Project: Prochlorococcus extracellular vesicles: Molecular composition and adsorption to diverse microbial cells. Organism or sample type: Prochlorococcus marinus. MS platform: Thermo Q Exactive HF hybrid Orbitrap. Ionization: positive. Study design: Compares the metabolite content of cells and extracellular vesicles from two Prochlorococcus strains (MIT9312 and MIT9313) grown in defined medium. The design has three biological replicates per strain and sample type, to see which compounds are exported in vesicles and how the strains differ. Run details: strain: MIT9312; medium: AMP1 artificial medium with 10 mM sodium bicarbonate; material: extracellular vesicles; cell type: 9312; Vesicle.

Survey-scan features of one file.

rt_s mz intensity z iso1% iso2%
924 221.017 7.9e5 - - -
931 203.007 7.8e6 - - -
945 245.035 6.2e5 - - -
947 204.007 8.8e5 - - -
956 260.011 1.0e6 - - -
956 477.881 7.6e5 - - -
956 436.867 7.3e5 - - -
980 122.072 1.2e6 - - -
992 103.087 1.2e6 - - -
992 119.082 6.0e5 - - -
997 534.830 6.5e5 - - -
1006 86.072 4.3e6 1 3 -
1008 367.094 9.8e5 1 6 -
1013 420.930 7.2e5 - - -
1037 166.064 3.8e6 1 7 -
1037 165.068 2.6e6 - - -
1037 110.072 1.3e6 - - -
1038 124.041 1.1e6 - - -
1043 141.051 1.7e6 1 4 -
1048 123.041 8.5e6 - - -
1048 125.038 1.2e6 - - -
1048 181.031 8.7e5 - - -
1049 139.018 4.6e6 - - -
1054 192.062 9.6e5 - - -
1055 151.035 1.0e6 - - -
1058 244.264 9.7e5 - - -
1059 87.092 1.1e6 - - -
1059 126.103 6.4e5 - - -
1060 97.077 1.0e6 - - -
1062 119.082 6.8e5 - - -
1068 197.009 7.9e5 - - -
1069 164.067 2.6e7 - - -
1069 199.042 7.7e5 - - -
1069 260.997 6.2e5 - - -
1089 180.044 3.2e6 - - -
1098 103.087 9.9e5 - - -
1098 119.082 7.7e5 - - -
1126 182.078 6.6e5 - - -
1183 119.082 9.1e5 - - -
1204 118.087 6.2e6 - - -
